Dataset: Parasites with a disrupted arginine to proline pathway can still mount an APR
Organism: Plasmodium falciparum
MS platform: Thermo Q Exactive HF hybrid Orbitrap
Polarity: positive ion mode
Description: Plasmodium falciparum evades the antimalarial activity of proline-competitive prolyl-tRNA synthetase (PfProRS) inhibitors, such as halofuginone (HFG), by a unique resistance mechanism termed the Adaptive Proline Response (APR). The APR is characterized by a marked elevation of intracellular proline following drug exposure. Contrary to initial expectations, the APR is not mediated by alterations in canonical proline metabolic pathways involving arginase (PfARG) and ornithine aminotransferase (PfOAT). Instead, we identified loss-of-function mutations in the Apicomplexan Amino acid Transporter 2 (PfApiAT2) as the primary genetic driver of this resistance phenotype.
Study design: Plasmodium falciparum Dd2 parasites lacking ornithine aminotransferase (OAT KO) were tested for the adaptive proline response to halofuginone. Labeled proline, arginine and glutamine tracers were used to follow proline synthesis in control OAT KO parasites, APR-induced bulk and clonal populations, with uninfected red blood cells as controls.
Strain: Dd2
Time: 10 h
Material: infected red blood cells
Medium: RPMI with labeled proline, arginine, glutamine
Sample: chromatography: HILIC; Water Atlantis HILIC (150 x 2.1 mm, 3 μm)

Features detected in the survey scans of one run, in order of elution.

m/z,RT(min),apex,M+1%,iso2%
366.320,2.10,1.0e6,19,19
394.352,2.10,9.9e5,26,-
335.278,2.10,9.0e5,15,-
101.060,2.10,8.8e5,-,-
155.106,2.10,8.3e5,-,-
293.195,2.10,7.9e5,-,-
97.065,2.10,7.3e5,-,-
95.085,2.10,7.2e5,-,-
380.336,2.10,5.9e5,26,-
256.226,2.10,5.9e5,-,-
382.315,2.10,5.5e5,18,-
183.101,2.10,5.5e5,-,-
235.153,2.10,5.5e5,-,-
368.263,2.10,5.2e5,-,-
153.077,2.10,5.1e5,-,-
476.263,2.10,5.0e5,-,-
349.294,2.10,4.7e5,-,-
438.378,2.10,4.3e5,-,-
137.096,2.10,4.0e5,-,-
272.258,2.10,4.0e5,-,-
347.159,2.10,4.0e5,-,-
181.122,2.10,3.9e5,-,-
251.164,2.10,3.8e5,-,-
609.591,2.10,3.8e5,46,-
99.044,2.10,3.7e5,-,-
377.325,2.10,3.7e5,-,-
343.187,2.10,3.5e5,-,-
163.133,2.11,3.2e6,11,6
255.112,2.11,2.8e6,-,-
279.093,2.11,2.1e6,17,-
448.232,2.11,2.1e6,29,-
326.304,2.11,2.1e6,21,-
431.205,2.11,2.0e6,27,-
297.132,2.11,1.3e6,17,-
195.087,2.11,1.2e6,9,-
361.138,2.11,1.1e6,20,-
321.263,2.11,8.3e5,16,-
298.273,2.11,8.3e5,25,-
282.278,2.11,6.9e5,21,-
107.070,2.11,6.3e5,-,-
